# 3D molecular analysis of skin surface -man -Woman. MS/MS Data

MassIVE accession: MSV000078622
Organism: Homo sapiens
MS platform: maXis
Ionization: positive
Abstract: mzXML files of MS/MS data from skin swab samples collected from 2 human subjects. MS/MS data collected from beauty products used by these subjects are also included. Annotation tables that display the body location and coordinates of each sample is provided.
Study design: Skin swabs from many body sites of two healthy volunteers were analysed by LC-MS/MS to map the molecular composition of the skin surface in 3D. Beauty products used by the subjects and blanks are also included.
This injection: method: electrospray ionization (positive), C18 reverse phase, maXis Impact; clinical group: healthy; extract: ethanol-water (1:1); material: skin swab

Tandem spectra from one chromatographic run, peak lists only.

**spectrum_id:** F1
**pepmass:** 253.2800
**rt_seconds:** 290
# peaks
110.9741 | 56
111.0433 | 56
125.1347 | 60
137.1023 | 68
147.0331 | 44
147.1176 | 57
149.0522 | 50
167.1406 | 68
181.1515 | 58
189.0176 | 61
199.1091 | 74
215.1628 | 100
219.0651 | 53
219.2183 | 65
233.1284 | 43
235.1317 | 72
251.0570 | 64
251.1151 | 64
251.1421 | 81
$$$$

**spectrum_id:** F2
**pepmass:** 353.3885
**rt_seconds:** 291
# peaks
91.0068 | 49
107.0704 | 43
123.0820 | 40
125.0211 | 35
156.1080 | 35
162.0707 | 46
162.1062 | 41
163.0296 | 43
165.0991 | 52
167.1109 | 39
169.1012 | 44
184.0741 | 37
193.0462 | 40
204.1382 | 53
209.1145 | 52
210.0535 | 51
227.0562 | 64
237.0852 | 38
241.1002 | 61
254.2415 | 48
283.0781 | 43
309.1628 | 53
320.1962 | 40
321.1083 | 43
321.2937 | 46
335.1933 | 39
351.1815 | 100
351.2134 | 73
$$$$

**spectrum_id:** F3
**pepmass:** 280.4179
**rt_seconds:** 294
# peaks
93.0591 | 51
94.0593 | 40
106.0665 | 60
108.0793 | 40
109.0994 | 41
117.9272 | 52
123.0684 | 51
131.0862 | 60
145.1016 | 37
148.9870 | 53
157.0363 | 49
181.1161 | 38
206.1094 | 45
214.7683 | 41
223.1028 | 38
246.2275 | 44
246.9743 | 41
248.0386 | 60
248.2399 | 38
249.0801 | 67
250.2438 | 89
251.2551 | 51
262.2426 | 81
263.1697 | 48
269.1491 | 41
275.8066 | 43
278.2009 | 42
278.2456 | 100
$$$$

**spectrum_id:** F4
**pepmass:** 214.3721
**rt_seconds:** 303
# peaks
114.9279 | 10
124.9896 | 53
126.0887 | 66
128.9828 | 66
169.8597 | 19
169.9842 | 60
171.0547 | 58
171.0859 | 23
183.0922 | 53
194.0616 | 92
205.0594 | 100
212.2009 | 74
212.2336 | 74
$$$$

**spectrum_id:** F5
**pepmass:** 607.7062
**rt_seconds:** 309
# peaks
95.0889 | 82
120.0893 | 79
147.1270 | 77
159.1104 | 74
164.9865 | 100
171.0993 | 73
171.1383 | 98
193.1208 | 73
204.2173 | 84
223.1371 | 68
251.1133 | 71
275.1696 | 73
291.1560 | 89
293.1818 | 95
327.1945 | 81
332.8224 | 95
359.0266 | 69
376.2393 | 68
379.2260 | 90
405.2457 | 73
437.2908 | 71
477.1214 | 73
493.7050 | 81
505.6875 | 77
547.2994 | 71
573.3202 | 69
605.3682 | 79
606.0038 | 69
$$$$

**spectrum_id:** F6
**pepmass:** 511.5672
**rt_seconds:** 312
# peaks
131.0766 | 52
171.1352 | 51
182.0941 | 39
191.1450 | 41
199.1217 | 48
215.0563 | 57
219.1166 | 59
225.1782 | 40
227.1562 | 40
281.1914 | 42
295.2463 | 38
308.1507 | 40
313.1552 | 41
326.2433 | 48
326.7035 | 41
351.1771 | 46
402.1532 | 50
411.2176 | 43
420.1179 | 41
436.2572 | 40
455.1978 | 43
463.2561 | 39
491.2826 | 41
493.3079 | 42
497.3211 | 53
500.2852 | 43
508.7814 | 41
509.3031 | 100
$$$$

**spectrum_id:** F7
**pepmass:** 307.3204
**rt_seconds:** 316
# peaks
133.9303 | 84
136.0757 | 55
143.1042 | 56
154.0182 | 65
161.0984 | 50
166.0812 | 61
166.9979 | 65
171.0306 | 71
193.1141 | 69
194.1191 | 66
197.0660 | 63
203.0973 | 84
209.0498 | 60
221.0824 | 45
227.0630 | 68
245.0663 | 94
247.9780 | 69
248.0406 | 55
250.1671 | 39
261.1234 | 79
289.1646 | 45
290.2073 | 65
291.1883 | 100
294.2247 | 39
295.1880 | 65
300.8798 | 61
301.0938 | 58
305.1588 | 56
$$$$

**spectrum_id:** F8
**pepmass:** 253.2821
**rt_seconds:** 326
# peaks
99.9832 | 76
111.0888 | 76
138.0982 | 97
140.0976 | 65
142.9118 | 83
149.1362 | 75
163.1458 | 70
167.1552 | 79
182.7771 | 29
194.1057 | 75
195.1022 | 100
197.0498 | 46
211.1182 | 86
213.0974 | 67
234.1856 | 78
237.1792 | 86
251.1408 | 48
$$$$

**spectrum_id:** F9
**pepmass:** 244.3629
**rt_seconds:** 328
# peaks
156.0720 | 50
160.1274 | 58
163.0107 | 42
163.0411 | 36
166.1632 | 58
183.1650 | 73
183.1817 | 49
183.9756 | 29
184.1770 | 42
185.2056 | 21
192.0842 | 59
205.8599 | 35
205.8885 | 21
208.1731 | 65
214.0330 | 83
225.1757 | 65
226.0596 | 24
226.2179 | 96
227.1990 | 100
229.2238 | 62
238.9068 | 36
238.9344 | 33
242.2801 | 68
$$$$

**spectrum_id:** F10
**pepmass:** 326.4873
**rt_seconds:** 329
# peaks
105.0675 | 25
134.0477 | 23
143.0279 | 18
145.0482 | 7
149.0996 | 19
173.0479 | 18
203.1879 | 22
243.0984 | 32
255.0557 | 21
255.1034 | 30
261.1838 | 7
265.1897 | 27
266.0068 | 29
266.2084 | 39
267.2122 | 26
268.1497 | 26
268.2638 | 26
285.2798 | 26
286.2788 | 53
308.2891 | 100
309.2935 | 18
310.0393 | 12
310.2916 | 11
311.2000 | 16
322.3765 | 18
324.0184 | 10
324.2011 | 26
$$$$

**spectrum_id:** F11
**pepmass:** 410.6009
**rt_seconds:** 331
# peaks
166.0508 | 89
171.0935 | 84
174.0576 | 72
200.1425 | 74
205.2016 | 81
215.0537 | 67
227.1656 | 70
247.1239 | 70
249.1707 | 70
269.1191 | 88
277.1691 | 68
280.2984 | 98
282.3074 | 77
325.2707 | 70
341.2851 | 74
349.3641 | 95
351.1743 | 77
355.2688 | 67
373.2028 | 74
376.3074 | 100
378.3172 | 81
391.2320 | 65
393.1865 | 68
393.2733 | 72
395.2557 | 79
401.7071 | 89
404.1595 | 67
408.2097 | 77
$$$$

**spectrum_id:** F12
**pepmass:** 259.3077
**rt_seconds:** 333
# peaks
137.1413 | 47
166.9753 | 48
169.8751 | 27
179.0066 | 100
194.9300 | 9
195.9593 | 72
200.0357 | 70
201.1178 | 64
206.0977 | 81
216.0120 | 62
217.1159 | 70
223.0453 | 70
229.0469 | 69
245.1263 | 69
251.1914 | 89
251.7309 | 70
257.1040 | 47
257.2476 | 53
$$$$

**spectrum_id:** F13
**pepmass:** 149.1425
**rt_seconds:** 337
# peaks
82.9096 | 40
97.0975 | 24
105.0335 | 100
105.0556 | 42
106.0348 | 35
116.9330 | 43
118.0610 | 32
121.0962 | 9
130.9994 | 24
132.0674 | 35
132.1017 | 31
134.0919 | 32
147.0859 | 33
$$$$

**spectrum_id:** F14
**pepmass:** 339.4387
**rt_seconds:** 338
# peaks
125.0963 | 8
155.1096 | 6
167.1013 | 8
195.1384 | 7
213.1585 | 11
231.1779 | 8
241.7882 | 6
246.1803 | 6
254.8183 | 12
256.1159 | 8
259.0859 | 11
263.2210 | 9
263.2468 | 12
275.1655 | 6
277.1792 | 9
291.1924 | 13
291.2366 | 7
296.7498 | 7
299.1646 | 13
304.7795 | 9
305.2000 | 6
317.1828 | 8
321.3531 | 8
337.1018 | 100
337.1396 | 11
337.2007 | 9
337.2187 | 11
337.2311 | 10
$$$$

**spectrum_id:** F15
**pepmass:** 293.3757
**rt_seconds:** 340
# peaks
94.0708 | 45
105.0679 | 36
137.0946 | 24
160.1313 | 100
160.1632 | 35
161.0584 | 38
179.0225 | 41
219.2113 | 15
234.1187 | 16
247.1678 | 28
248.0665 | 55
253.2105 | 7
260.9789 | 19
261.1558 | 12
273.1656 | 13
275.1985 | 24
277.2123 | 27
291.1653 | 29
$$$$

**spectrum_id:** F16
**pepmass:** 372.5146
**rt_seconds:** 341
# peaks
105.0659 | 50
106.0696 | 68
127.1139 | 71
156.0750 | 54
171.1014 | 69
195.8924 | 75
226.1651 | 84
227.1314 | 82
238.7569 | 56
241.1518 | 49
244.2174 | 65
255.2287 | 100
258.1451 | 44
269.2677 | 74
309.2281 | 66
312.1252 | 56
313.2346 | 56
317.2112 | 60
324.0697 | 72
327.2115 | 75
337.2684 | 54
350.1532 | 56
353.1980 | 51
354.6617 | 81
356.1434 | 62
356.2147 | 62
357.2031 | 65
363.0444 | 87
$$$$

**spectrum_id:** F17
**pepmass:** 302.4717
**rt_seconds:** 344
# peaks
95.0842 | 11
109.1033 | 8
121.1553 | 5
123.1145 | 6
124.9983 | 10
125.0895 | 8
144.8833 | 5
149.1315 | 10
151.1087 | 5
180.9417 | 13
214.2233 | 5
240.2677 | 7
245.0450 | 8
252.2676 | 7
253.2704 | 17
254.2829 | 16
255.2153 | 10
255.2884 | 7
266.2821 | 10
267.2728 | 7
268.2678 | 6
276.2688 | 6
282.2732 | 5
283.3112 | 10
284.2932 | 100
285.2909 | 19
286.3200 | 7
300.3217 | 7
$$$$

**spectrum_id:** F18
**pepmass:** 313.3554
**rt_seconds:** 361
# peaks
95.0367 | 26
97.9902 | 28
125.0879 | 27
136.9345 | 26
139.1108 | 21
149.0643 | 32
149.1275 | 16
171.0995 | 24
177.0428 | 30
188.9683 | 24
193.1238 | 22
193.8240 | 6
199.0641 | 34
221.1876 | 28
224.9827 | 22
254.0355 | 28
255.0704 | 27
268.1324 | 11
274.1115 | 32
280.3065 | 48
293.2243 | 22
295.1594 | 23
295.2073 | 27
296.2886 | 22
297.3719 | 32
298.3060 | 100
310.2968 | 14
311.1534 | 24
$$$$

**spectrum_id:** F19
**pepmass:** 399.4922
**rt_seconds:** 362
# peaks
112.9892 | 48
152.1338 | 27
163.8567 | 68
169.1947 | 29
186.1210 | 50
188.0942 | 67
239.0689 | 58
253.0790 | 48
268.1359 | 72
295.9602 | 36
296.2896 | 65
297.3001 | 100
298.3062 | 58
315.7015 | 67
319.1402 | 54
337.1534 | 32
341.0667 | 34
347.2830 | 57
355.1922 | 36
356.1454 | 35
357.1449 | 51
381.0530 | 25
382.2541 | 52
383.2039 | 57
397.1801 | 41
397.3149 | 32
397.7156 | 37
397.7989 | 33
$$$$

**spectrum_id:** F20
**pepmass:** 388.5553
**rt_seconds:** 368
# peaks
87.0014 | 41
112.1174 | 53
114.0853 | 44
132.1025 | 88
139.1252 | 32
149.0208 | 37
225.0816 | 34
235.1224 | 28
255.1440 | 41
269.1862 | 50
269.2417 | 32
271.2534 | 41
275.1276 | 53
283.2582 | 31
285.1616 | 42
329.2503 | 32
340.2148 | 25
347.1608 | 27
349.1656 | 44
350.1703 | 69
354.2930 | 24
361.6944 | 46
367.1375 | 36
371.2014 | 32
379.2027 | 51
379.6988 | 34
385.3267 | 26
386.2656 | 100
$$$$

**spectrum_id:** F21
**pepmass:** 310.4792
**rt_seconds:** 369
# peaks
99.0628 | 37
115.0373 | 67
117.0564 | 28
155.1427 | 57
179.1142 | 68
193.1269 | 53
221.0312 | 55
230.7831 | 13
231.1460 | 57
235.7518 | 60
237.2175 | 33
245.1900 | 45
246.1319 | 87
249.1347 | 57
263.2226 | 33
271.2796 | 28
273.0983 | 68
277.1838 | 63
280.2870 | 57
291.1908 | 68
292.2103 | 63
293.2044 | 48
308.2070 | 100
308.2825 | 67
308.9117 | 52
$$$$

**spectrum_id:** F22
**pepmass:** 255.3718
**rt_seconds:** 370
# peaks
98.0710 | 35
101.0589 | 32
109.0998 | 22
121.1012 | 22
125.0945 | 34
128.9969 | 23
135.1129 | 40
140.1171 | 38
143.1077 | 29
149.0449 | 27
153.1345 | 25
174.8364 | 22
191.1821 | 38
193.1875 | 31
196.9810 | 27
209.1089 | 23
213.1392 | 25
218.2001 | 17
219.2037 | 35
220.2063 | 27
221.0309 | 26
223.0797 | 27
237.1467 | 28
237.2232 | 100
238.2204 | 18
238.2726 | 32
253.1674 | 24
253.2054 | 25
$$$$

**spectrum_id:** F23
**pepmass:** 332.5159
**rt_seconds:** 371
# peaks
105.0357 | 71
119.0885 | 81
137.1535 | 98
137.8184 | 69
152.0919 | 37
175.1522 | 47
209.1203 | 88
227.0647 | 81
239.1455 | 100
253.2053 | 63
255.0958 | 75
259.1254 | 86
263.1156 | 68
264.0233 | 59
265.2144 | 90
289.1431 | 37
289.2006 | 56
290.1590 | 49
291.1955 | 54
293.2141 | 61
301.8976 | 49
312.3274 | 71
313.2135 | 49
313.2734 | 69
314.1756 | 58
330.1421 | 42
330.3916 | 69
330.8836 | 42
$$$$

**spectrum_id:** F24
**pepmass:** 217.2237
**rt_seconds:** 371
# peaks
82.0787 | 9
90.9158 | 11
128.9900 | 100
131.0000 | 83
140.9970 | 59
147.0644 | 98
155.9316 | 65
174.9942 | 81
178.9221 | 78
199.1202 | 83
215.0869 | 72
$$$$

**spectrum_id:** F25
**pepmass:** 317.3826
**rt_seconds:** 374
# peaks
127.1457 | 64
143.8510 | 72
217.1517 | 100
227.1124 | 45
233.9520 | 78
272.1512 | 86
275.3148 | 62
300.2744 | 59
303.2608 | 60
305.2183 | 9
315.1423 | 34
315.2194 | 86
$$$$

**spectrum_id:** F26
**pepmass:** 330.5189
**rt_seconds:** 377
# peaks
80.9361 | 4
117.0689 | 4
119.0837 | 6
120.9127 | 5
134.0209 | 5
185.9739 | 4
188.1019 | 5
221.0985 | 7
232.9062 | 4
259.9328 | 8
268.2970 | 7
271.2165 | 6
275.1465 | 7
282.3117 | 5
283.1348 | 5
283.3022 | 5
283.3290 | 5
289.7418 | 6
290.1484 | 4
294.3118 | 18
295.3299 | 6
297.2719 | 5
310.1078 | 6
310.3026 | 6
311.3179 | 4
312.3253 | 100
313.3223 | 12
328.2967 | 7
$$$$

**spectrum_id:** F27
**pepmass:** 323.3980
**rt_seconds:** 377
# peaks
115.0817 | 53
163.0752 | 76
189.1950 | 73
204.0950 | 86
211.2056 | 76
229.1831 | 71
236.9532 | 57
263.2315 | 75
264.9646 | 94
277.2131 | 67
287.1870 | 27
287.7132 | 100
290.2263 | 100
321.1609 | 75
321.2399 | 84
$$$$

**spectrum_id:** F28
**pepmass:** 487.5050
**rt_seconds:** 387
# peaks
95.0497 | 65
133.0864 | 62
142.9314 | 85
143.8694 | 59
151.0719 | 85
173.0770 | 83
183.1672 | 67
203.0211 | 93
210.1476 | 78
224.9664 | 72
275.2079 | 64
276.1396 | 62
283.2574 | 62
286.0539 | 72
299.6803 | 72
335.2210 | 70
339.2587 | 74
368.2106 | 87
386.1437 | 65
409.3418 | 67
426.1718 | 68
468.8325 | 78
470.0827 | 67
472.3417 | 62
481.2222 | 65
485.2992 | 100
485.8029 | 70
485.9392 | 64
$$$$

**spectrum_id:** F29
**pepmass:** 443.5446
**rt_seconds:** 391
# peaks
95.0886 | 49
97.1250 | 48
125.1318 | 34
133.0845 | 41
134.9457 | 33
142.9474 | 41
144.9719 | 36
154.0729 | 32
168.0439 | 31
173.0903 | 37
195.1161 | 71
257.1294 | 41
265.0706 | 31
281.2486 | 38
287.1422 | 35
296.1741 | 46
308.2979 | 33
363.3093 | 61
364.3306 | 41
365.3035 | 35
381.1671 | 32
392.1850 | 37
414.2703 | 32
437.3184 | 36
440.8290 | 32
441.2611 | 100
441.3806 | 85
441.7623 | 67
$$$$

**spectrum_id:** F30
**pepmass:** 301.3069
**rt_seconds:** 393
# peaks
99.0800 | 68
131.0883 | 89
135.1169 | 58
139.1056 | 100
182.1349 | 94
206.9928 | 92
212.2299 | 77
213.1847 | 91
225.2206 | 85
229.2006 | 87
240.2289 | 72
265.2620 | 74
299.1507 | 94
299.2884 | 87
$$$$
